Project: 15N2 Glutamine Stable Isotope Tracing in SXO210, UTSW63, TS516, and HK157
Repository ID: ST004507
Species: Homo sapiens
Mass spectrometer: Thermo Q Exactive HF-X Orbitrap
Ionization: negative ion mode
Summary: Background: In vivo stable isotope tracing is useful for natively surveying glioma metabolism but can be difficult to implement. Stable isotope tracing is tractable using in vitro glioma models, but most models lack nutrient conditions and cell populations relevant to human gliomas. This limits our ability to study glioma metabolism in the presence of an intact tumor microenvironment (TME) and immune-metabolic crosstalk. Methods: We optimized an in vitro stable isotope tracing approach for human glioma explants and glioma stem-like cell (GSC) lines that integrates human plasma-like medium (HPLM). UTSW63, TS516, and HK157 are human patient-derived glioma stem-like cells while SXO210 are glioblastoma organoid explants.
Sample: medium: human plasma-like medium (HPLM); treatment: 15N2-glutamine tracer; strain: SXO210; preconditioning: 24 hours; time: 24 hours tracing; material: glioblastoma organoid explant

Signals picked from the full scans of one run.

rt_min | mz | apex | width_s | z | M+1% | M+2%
8.16 | 172.958 | 6.6e6 | 21 | - | - | -
8.16 | 94.981 | 5.3e6 | 27 | - | - | -
8.16 | 131.046 | 2.7e6 | 9 | 1 | 6 | -
8.16 | 154.947 | 1.9e6 | 23 | - | - | -
8.16 | 283.264 | 1.1e6 | 444 | - | - | -
8.16 | 74.025 | 1.1e6 | 5 | - | - | -
8.16 | 292.891 | 7.7e5 | 5 | - | - | -
8.16 | 232.979 | 6.9e5 | 37 | - | - | -
8.22 | 119.035 | 1.2e7 | 37 | - | - | -
8.24 | 74.025 | 2.4e6 | 9 | - | - | -
8.28 | 121.029 | 5.6e7 | 13 | - | - | -
8.30 | 164.979 | 1.9e6 | 15 | - | - | -
8.32 | 165.058 | 2.6e6 | 18 | 1 | 10 | -
8.32 | 104.035 | 1.3e6 | 10 | - | - | -
8.32 | 214.048 | 6.6e5 | 8 | - | - | -
8.34 | 101.061 | 2.7e6 | 13 | - | - | -
8.34 | 346.056 | 7.0e5 | 9 | 1 | 17 | -
8.39 | 270.102 | 7.0e5 | 391 | - | - | -
8.43 | 172.958 | 4.1e6 | 25 | - | - | -
8.43 | 101.061 | 2.8e6 | 5 | - | - | -
8.45 | 306.076 | 2.2e6 | 11 | 1 | 12 | 5
8.45 | 164.981 | 1.8e6 | 7 | 1 | 10 | -
8.47 | 121.029 | 5.3e7 | 15 | - | - | -
8.47 | 102.056 | 7.4e5 | 9 | - | - | -
8.49 | 128.035 | 1.2e6 | 11 | - | - | -
8.49 | 87.045 | 6.6e5 | 200 | - | - | -
8.51 | 146.046 | 1.3e7 | 8 | 1 | 5 | 1
8.51 | 164.979 | 2.4e6 | 5 | 1 | 9 | -
8.53 | 121.005 | 7.0e5 | 9 | - | - | -
8.56 | 164.980 | 2.3e6 | 8 | 1 | 10 | -
8.58 | 94.981 | 4.0e6 | 8 | - | - | -
8.60 | 160.061 | 9.3e5 | 9 | - | - | -
8.64 | 164.979 | 2.0e6 | 7 | - | - | -
8.66 | 132.030 | 1.4e6 | 9 | - | - | -
8.68 | 119.035 | 1.0e7 | 5 | - | - | -
8.68 | 164.981 | 1.8e6 | 6 | - | - | -
8.72 | 165.059 | 2.7e6 | 14 | - | - | -
8.72 | 101.061 | 2.5e6 | 10 | - | - | -
8.72 | 164.011 | 1.0e6 | 11 | 2 | 13 | -
8.72 | 215.067 | 7.5e5 | 10 | - | - | -
8.74 | 329.030 | 4.0e6 | 13 | 1 | 9 | -
8.74 | 165.024 | 9.7e5 | 28 | - | - | -
8.76 | 165.058 | 3.3e6 | 5 | 1 | 9 | -
8.78 | 121.029 | 7.5e7 | 16 | 1 | 7 | -
8.78 | 119.035 | 8.8e6 | 5 | - | - | -
8.78 | 165.023 | 2.6e6 | 48 | 1 | 8 | 87
8.79 | 353.028 | 7.0e5 | 15 | - | - | -
8.81 | 165.019 | 3.0e8 | 45 | 1 | 9 | 1
8.81 | 101.061 | 2.5e6 | 11 | - | - | -
8.81 | 93.034 | 1.2e6 | 93 | 1 | 8 | -
8.81 | 121.005 | 1.0e6 | 9 | - | - | -
8.81 | 121.027 | 7.5e5 | 10 | - | - | -
8.85 | 164.978 | 2.4e6 | 5 | 1 | 12 | -
8.87 | 121.029 | 7.4e7 | 10 | - | - | -
8.87 | 165.016 | 2.8e6 | 8 | - | - | -
8.93 | 179.056 | 2.6e6 | 9 | 1 | 7 | -
8.93 | 121.054 | 9.0e5 | 17 | - | - | -
8.95 | 239.077 | 1.6e6 | 9 | 1 | 9 | -
8.99 | 121.029 | 6.3e7 | 10 | 1 | 6 | -
8.99 | 343.995 | 1.4e6 | 20 | 1 | 14 | -
9.01 | 165.022 | 2.1e6 | 29 | - | - | -
9.02 | 101.061 | 2.7e6 | 10 | - | - | -
9.06 | 166.054 | 7.7e5 | 234 | - | - | -
9.10 | 119.035 | 1.2e7 | 24 | - | - | -
9.10 | 165.015 | 2.2e6 | 20 | - | - | -
9.12 | 165.025 | 9.2e5 | 6 | - | - | -
9.14 | 94.981 | 3.4e6 | 7 | - | - | -
9.14 | 352.997 | 7.7e5 | 12 | 1 | 16 | 60
9.18 | 165.019 | 2.1e8 | 22 | - | - | -
9.18 | 348.001 | 8.5e6 | 10 | 1 | 10 | 1
9.18 | 369.983 | 7.1e5 | 10 | 1 | 18 | -
9.20 | 347.003 | 8.9e5 | 10 | - | - | -
9.22 | 101.061 | 2.8e6 | 17 | - | - | -
9.24 | 165.059 | 2.7e6 | 31 | - | - | -
9.31 | 165.016 | 2.5e6 | 13 | - | - | -
9.31 | 117.019 | 2.3e6 | 7 | 1 | 5 | -
9.35 | 121.029 | 5.0e7 | 8 | - | - | -
9.35 | 117.019 | 2.0e6 | 12 | - | - | -
9.37 | 164.980 | 2.1e6 | 7 | - | - | -
9.39 | 94.981 | 3.6e6 | 59 | - | - | -
9.43 | 121.029 | 4.2e7 | 13 | 1 | 7 | -
9.43 | 141.017 | 3.5e6 | 28 | - | - | -
9.45 | 165.059 | 1.9e6 | 12 | - | - | -
9.47 | 172.958 | 3.7e6 | 20 | - | - | -
9.52 | 101.061 | 2.7e6 | 10 | - | - | -
9.56 | 165.022 | 2.1e6 | 10 | 1 | 6 | -
9.56 | 164.980 | 1.7e6 | 13 | 1 | 8 | -
9.58 | 165.058 | 1.4e6 | 6 | - | - | -
9.58 | 165.015 | 1.2e6 | 20 | - | - | -
9.60 | 172.958 | 3.5e6 | 14 | - | - | -
9.62 | 103.004 | 1.3e6 | 10 | - | - | -
9.64 | 121.029 | 3.8e7 | 7 | - | - | -
9.66 | 165.019 | 1.5e8 | 14 | - | - | -
9.72 | 133.014 | 6.1e6 | 12 | 1 | 3 | 1
9.77 | 165.019 | 1.5e8 | 22 | - | - | -
9.77 | 121.029 | 3.7e7 | 20 | - | - | -
9.77 | 101.061 | 2.5e6 | 3 | - | - | -
9.81 | 164.980 | 1.6e6 | 16 | 1 | 10 | -
9.83 | 232.924 | 7.9e5 | 97 | - | - | -
9.89 | 133.014 | 2.0e6 | 7 | - | - | -
9.93 | 101.061 | 2.7e6 | 29 | - | - | -
9.93 | 164.980 | 1.7e6 | 12 | - | - | -
10.00 | 165.058 | 1.6e6 | 29 | - | - | -
10.02 | 121.029 | 3.5e7 | 14 | - | - | -
10.12 | 164.979 | 1.4e6 | 7 | - | - | -
10.20 | 172.958 | 3.9e6 | 31 | - | - | -
10.22 | 119.035 | 1.2e7 | 31 | - | - | -
10.26 | 165.019 | 1.4e8 | 17 | - | - | -
10.27 | 119.035 | 9.2e6 | 6 | - | - | -
10.29 | 121.029 | 3.5e7 | 9 | 1 | 6 | -
10.33 | 96.970 | 1.3e6 | 80 | - | - | -
10.35 | 165.022 | 1.0e6 | 32 | - | - | -
10.39 | 172.958 | 4.0e6 | 14 | - | - | -
10.43 | 164.980 | 1.4e6 | 6 | - | - | -
10.43 | 165.059 | 9.9e5 | 5 | 1 | 11 | -
10.47 | 164.979 | 1.1e6 | 5 | - | - | -
10.49 | 165.058 | 1.5e6 | 7 | - | - | -
10.51 | 165.015 | 1.1e6 | 20 | - | - | -
10.51 | 164.981 | 6.7e5 | 7 | - | - | -
10.54 | 121.029 | 3.3e7 | 5 | - | - | -
10.56 | 165.019 | 1.4e8 | 13 | 1 | 0 | -
10.58 | 96.960 | 7.2e6 | 3 | - | - | -
10.58 | 88.988 | 1.2e6 | 7 | - | - | -
10.58 | 168.981 | 9.0e5 | 9 | - | - | -
10.64 | 141.017 | 2.5e6 | 9 | - | - | -
10.64 | 200.986 | 1.1e6 | 7 | 1 | 7 | 5
10.64 | 252.915 | 1.0e6 | 5 | - | - | -
10.64 | 135.945 | 9.1e5 | 119 | - | - | -
10.64 | 291.083 | 8.5e5 | 6 | - | - | -
10.64 | 270.925 | 7.4e5 | 6 | - | - | -
10.66 | 96.960 | 2.1e7 | 6 | - | - | -
10.66 | 165.059 | 1.3e6 | 8 | - | - | -
10.70 | 119.035 | 1.0e7 | 5 | - | - | -
10.74 | 165.019 | 1.3e8 | 14 | - | - | -
10.74 | 121.029 | 3.1e7 | 15 | - | - | -
10.74 | 94.981 | 3.1e6 | 10 | 1 | 1 | -
10.74 | 138.970 | 1.3e6 | 9 | - | - | -
10.76 | 101.061 | 2.5e6 | 17 | - | - | -
10.79 | 119.035 | 1.2e7 | 6 | - | - | -
10.79 | 172.958 | 3.7e6 | 5 | - | - | -
10.79 | 165.015 | 1.1e6 | 7 | - | - | -
10.81 | 94.981 | 3.6e6 | 13 | - | - | -
10.81 | 96.970 | 1.4e6 | 14 | - | - | -
10.83 | 164.979 | 1.3e6 | 8 | - | - | -
10.89 | 164.981 | 1.2e6 | 7 | 1 | 9 | 5
10.93 | 121.029 | 3.1e7 | 13 | - | - | -
10.93 | 165.058 | 1.4e6 | 6 | - | - | -
10.95 | 164.978 | 6.8e5 | 5 | - | - | -
10.99 | 165.015 | 1.1e6 | 18 | 1 | 10 | -
11.01 | 119.035 | 1.0e7 | 5 | - | - | -
11.01 | 121.031 | 6.9e5 | 5 | - | - | -
11.06 | 165.058 | 1.5e6 | 14 | 1 | 9 | -
11.12 | 172.958 | 4.1e6 | 23 | - | - | -
11.16 | 165.059 | 1.3e6 | 9 | - | - | -
11.18 | 141.017 | 3.9e6 | 35 | - | - | -
11.18 | 154.965 | 9.5e5 | 10 | - | - | -
11.18 | 135.945 | 8.6e5 | 124 | - | - | -
11.22 | 122.033 | 2.3e6 | 12 | - | - | -
11.24 | 172.958 | 3.7e6 | 14 | - | - | -
11.30 | 119.035 | 9.4e6 | 5 | - | - | -
11.31 | 165.019 | 1.3e8 | 14 | 1 | 9 | -
11.31 | 121.029 | 3.5e7 | 16 | - | - | -
11.31 | 156.991 | 1.5e6 | 119 | - | - | -
11.33 | 119.035 | 1.2e7 | 5 | - | - | -
11.33 | 94.981 | 2.8e6 | 12 | - | - | -
11.37 | 240.871 | 1.6e6 | 12 | - | - | -
11.37 | 164.978 | 7.8e5 | 5 | - | - | -
11.39 | 237.871 | 1.1e6 | 12 | - | - | -
11.39 | 238.870 | 1.1e6 | 12 | - | - | -
11.39 | 234.872 | 1.0e6 | 12 | - | - | -
11.39 | 162.893 | 6.9e5 | 12 | - | - | -
11.43 | 119.035 | 1.0e7 | 8 | - | - | -
11.43 | 94.981 | 2.2e6 | 5 | - | - | -
11.43 | 164.980 | 1.4e6 | 28 | 1 | 9 | -
11.47 | 194.906 | 2.1e6 | 16 | - | - | -
11.47 | 122.033 | 1.7e6 | 5 | - | - | -
11.47 | 167.025 | 7.4e5 | 7 | - | - | -
11.49 | 101.061 | 2.8e6 | 18 | - | - | -
11.49 | 165.058 | 1.1e6 | 6 | - | - | -
11.53 | 119.035 | 1.1e7 | 10 | - | - | -
11.53 | 94.981 | 2.8e6 | 10 | - | - | -
11.55 | 165.023 | 1.2e6 | 76 | - | - | -
11.55 | 165.059 | 1.2e6 | 20 | - | - | -
11.56 | 194.906 | 4.7e6 | 6 | - | - | -
11.62 | 165.019 | 1.1e8 | 14 | - | - | -
11.62 | 121.029 | 2.7e7 | 13 | 1 | 6 | -
11.64 | 194.906 | 8.2e6 | 5 | - | - | -
11.64 | 116.928 | 4.7e6 | 6 | - | - | -
11.64 | 94.981 | 2.8e6 | 3 | - | - | -
11.64 | 96.970 | 1.5e6 | 43 | - | - | -
11.66 | 165.015 | 8.7e5 | 24 | - | - | -
11.68 | 166.022 | 1.1e7 | 54 | - | - | -
11.74 | 101.061 | 2.6e6 | 18 | - | - | -
11.76 | 116.929 | 7.5e6 | 6 | - | - | -
11.76 | 94.981 | 2.7e6 | 13 | - | - | -
11.80 | 116.928 | 7.8e6 | 7 | - | - | -
11.80 | 164.979 | 1.1e6 | 6 | - | - | -
11.80 | 165.058 | 1.1e6 | 7 | - | - | -
11.81 | 119.035 | 1.1e7 | 13 | - | - | -
11.85 | 122.033 | 1.5e6 | 5 | - | - | -
11.85 | 164.980 | 1.3e6 | 5 | - | - | -
11.87 | 194.906 | 1.3e7 | 5 | - | - | -
11.87 | 141.017 | 3.7e6 | 62 | - | - | -
11.91 | 101.061 | 2.5e6 | 24 | - | - | -
11.95 | 194.906 | 1.7e7 | 5 | - | - | -
11.97 | 165.019 | 1.3e8 | 30 | - | - | -
11.97 | 121.029 | 3.1e7 | 22 | - | - | -
11.97 | 116.929 | 1.2e7 | 7 | - | - | -
11.97 | 119.035 | 1.1e7 | 18 | - | - | -
11.97 | 272.883 | 4.7e6 | 23 | - | - | -
12.01 | 164.979 | 1.1e6 | 12 | - | - | -
12.03 | 116.928 | 1.4e7 | 14 | - | - | -
12.05 | 194.906 | 1.9e7 | 9 | - | - | -
12.05 | 165.016 | 8.8e5 | 8 | - | - | -
12.12 | 155.002 | 4.6e6 | 3 | - | - | -
12.14 | 165.015 | 9.0e5 | 6 | - | - | -
12.16 | 119.035 | 1.0e7 | 6 | - | - | -
12.16 | 164.980 | 1.2e6 | 13 | - | - | -
12.20 | 195.906 | 3.4e6 | 23 | - | - | -
12.24 | 116.928 | 1.6e7 | 9 | - | - | -
12.28 | 194.906 | 2.8e7 | 7 | 1 | 1 | 2
12.28 | 121.029 | 2.6e7 | 13 | - | - | -
12.28 | 272.883 | 7.1e6 | 32 | - | - | -
12.28 | 195.906 | 4.1e6 | 7 | - | - | -
12.28 | 134.895 | 1.9e6 | 30 | - | - | -
12.28 | 273.883 | 1.3e6 | 43 | 1 | 9 | 7
12.28 | 165.059 | 1.2e6 | 21 | - | - | -
12.28 | 164.979 | 7.6e5 | 7 | - | - | -
12.30 | 264.944 | 3.1e6 | 29 | 1 | 8 | 3
12.30 | 350.860 | 7.5e5 | 48 | 1 | 30 | 13
12.32 | 116.928 | 1.8e7 | 23 | - | - | -
12.32 | 117.929 | 1.8e6 | 39 | - | - | -
12.32 | 114.934 | 8.9e5 | 37 | - | - | -
12.32 | 99.007 | 7.2e5 | 10 | - | - | -
12.35 | 119.035 | 1.1e7 | 5 | - | - | -
12.35 | 94.981 | 2.1e6 | 5 | - | - | -
12.39 | 192.911 | 1.2e6 | 44 | - | - | -
12.41 | 165.019 | 1.1e8 | 8 | - | - | -
12.45 | 121.029 | 2.5e7 | 6 | - | - | -
12.49 | 194.906 | 1.8e7 | 5 | - | - | -
12.49 | 94.981 | 2.0e6 | 7 | 1 | 2 | -
12.49 | 165.015 | 8.4e5 | 35 | - | - | -
12.55 | 121.029 | 2.6e7 | 12 | - | - | -
12.58 | 96.970 | 1.4e6 | 8 | - | - | -
12.60 | 94.981 | 2.3e6 | 16 | - | - | -
12.64 | 194.906 | 1.2e7 | 9 | - | - | -
12.68 | 164.981 | 8.9e5 | 8 | - | - | -
12.72 | 165.019 | 1.1e8 | 16 | 1 | 9 | -
12.74 | 121.029 | 2.7e7 | 14 | - | - | -
12.82 | 165.023 | 1.1e6 | 83 | - | - | -
12.82 | 164.979 | 8.5e5 | 7 | - | - | -
12.85 | 119.035 | 1.2e7 | 22 | - | - | -
12.85 | 101.061 | 2.5e6 | 6 | - | - | -
12.87 | 165.019 | 1.2e8 | 9 | 1 | 9 | -
12.89 | 121.029 | 2.8e7 | 21 | - | - | -
12.97 | 165.019 | 1.1e8 | 14 | - | - | -
12.97 | 119.035 | 1.1e7 | 6 | - | - | -
12.99 | 155.002 | 4.8e6 | 5 | - | - | -
12.99 | 116.928 | 3.8e6 | 13 | - | - | -
13.08 | 94.981 | 2.4e6 | 20 | - | - | -
13.08 | 156.991 | 1.4e6 | 42 | 1 | 6 | -
13.08 | 137.003 | 1.4e6 | 62 | - | - | -
13.10 | 172.958 | 3.0e6 | 23 | - | - | -
13.18 | 121.029 | 2.7e7 | 9 | 1 | 6 | -
13.18 | 156.991 | 1.4e6 | 6 | - | - | -
13.20 | 194.906 | 5.8e6 | 9 | - | - | -
13.20 | 165.058 | 9.6e5 | 3 | - | - | -
13.22 | 179.014 | 1.8e6 | 62 | - | - | -
13.24 | 94.981 | 2.3e6 | 6 | - | - | -
13.26 | 121.030 | 2.5e7 | 3 | - | - | -
13.28 | 172.958 | 3.0e6 | 34 | - | - | -
13.28 | 165.058 | 1.3e6 | 6 | - | - | -
13.30 | 194.906 | 4.9e6 | 18 | - | - | -
13.30 | 101.061 | 2.3e6 | 10 | - | - | -
13.30 | 165.017 | 2.1e6 | 6 | - | - | -
13.30 | 165.015 | 9.2e5 | 33 | - | - | -
13.34 | 165.059 | 9.5e5 | 7 | - | - | -
13.39 | 121.030 | 2.3e7 | 6 | - | - | -
13.43 | 165.019 | 1.1e8 | 18 | - | - | -
13.43 | 101.061 | 2.2e6 | 32 | - | - | -
13.43 | 179.014 | 2.1e6 | 14 | - | - | -
13.45 | 141.017 | 3.8e6 | 113 | - | - | -
13.47 | 165.058 | 1.1e6 | 6 | - | - | -
13.51 | 119.035 | 1.0e7 | 6 | - | - | -
13.51 | 179.014 | 2.2e6 | 6 | - | - | -
13.59 | 165.058 | 1.1e6 | 3 | 1 | 8 | -
13.62 | 165.059 | 1.1e6 | 6 | - | - | -
13.66 | 96.970 | 1.2e6 | 7 | - | - | -
13.68 | 164.980 | 1.3e6 | 16 | 1 | 9 | -
13.68 | 165.015 | 9.5e5 | 17 | 1 | 9 | -
13.72 | 165.058 | 1.2e6 | 6 | 1 | 10 | -
13.72 | 99.006 | 8.1e5 | 6 | - | - | -
13.74 | 121.029 | 2.8e7 | 6 | - | - | -
13.74 | 164.979 | 9.6e5 | 7 | - | - | -
13.76 | 137.003 | 1.8e6 | 37 | - | - | -
13.78 | 165.059 | 1.2e6 | 6 | 1 | 10 | -
13.80 | 238.892 | 8.9e5 | 15 | - | - | -
13.82 | 172.958 | 2.5e6 | 10 | - | - | -
13.82 | 94.981 | 2.2e6 | 28 | - | - | -
13.84 | 99.006 | 9.7e5 | 64 | - | - | -
13.85 | 119.035 | 9.8e6 | 5 | - | - | -
13.85 | 116.928 | 1.8e6 | 18 | - | - | -
13.87 | 121.029 | 2.7e7 | 9 | - | - | -
13.89 | 172.958 | 2.9e6 | 6 | - | - | -
13.91 | 179.014 | 2.6e6 | 25 | - | - | -
13.91 | 137.003 | 2.0e6 | 18 | 1 | 3 | -
13.93 | 94.981 | 2.2e6 | 18 | - | - | -
13.95 | 119.035 | 1.2e7 | 10 | - | - | -
13.95 | 165.058 | 1.0e6 | 5 | - | - | -
14.01 | 165.015 | 9.6e5 | 10 | - | - | -
14.03 | 121.029 | 2.7e7 | 14 | 1 | 6 | -
14.03 | 119.035 | 8.6e6 | 5 | - | - | -
14.03 | 165.059 | 1.2e6 | 15 | - | - | -
14.03 | 165.015 | 9.1e5 | 33 | - | - | -
14.03 | 94.993 | 6.6e5 | 13 | - | - | -
14.07 | 164.980 | 1.1e6 | 5 | - | - | -
14.07 | 165.014 | 6.7e5 | 5 | - | - | -
14.12 | 116.928 | 1.6e6 | 9 | - | - | -
14.14 | 179.014 | 2.8e6 | 14 | - | - | -
14.18 | 101.061 | 2.3e6 | 22 | - | - | -
14.20 | 328.925 | 7.0e5 | 117 | - | - | -
14.26 | 166.022 | 1.1e7 | 57 | - | - | -
14.26 | 156.991 | 1.4e6 | 24 | - | - | -
14.26 | 164.979 | 1.2e6 | 8 | - | - | -
14.26 | 99.007 | 9.5e5 | 6 | - | - | -
14.28 | 116.928 | 1.5e6 | 16 | - | - | -
14.28 | 165.058 | 1.2e6 | 9 | 1 | 9 | 4
14.28 | 165.023 | 1.1e6 | 10 | - | - | -
14.28 | 165.016 | 9.0e5 | 25 | - | - | -
14.32 | 172.958 | 2.4e6 | 14 | - | - | -
14.32 | 164.980 | 9.5e5 | 5 | - | - | -
14.36 | 141.017 | 3.7e6 | 17 | - | - | -
14.37 | 165.019 | 1.0e8 | 7 | - | - | -
14.37 | 137.003 | 2.2e6 | 8 | - | - | -
14.37 | 94.981 | 2.1e6 | 7 | - | - | -
14.39 | 194.906 | 2.7e6 | 9 | - | - | -
14.41 | 406.902 | 8.3e5 | 91 | 1 | 25 | -
14.45 | 94.981 | 1.8e6 | 7 | - | - | -
14.45 | 165.058 | 1.2e6 | 8 | - | - | -
14.47 | 179.014 | 3.2e6 | 17 | 1 | 4 | -
14.49 | 121.029 | 2.5e7 | 6 | - | - | -
14.49 | 137.003 | 2.3e6 | 7 | 1 | 2 | -
14.49 | 101.061 | 2.2e6 | 8 | - | - | -
14.51 | 318.858 | 8.9e5 | 7 | - | - | -
14.51 | 94.993 | 7.1e5 | 29 | - | - | -
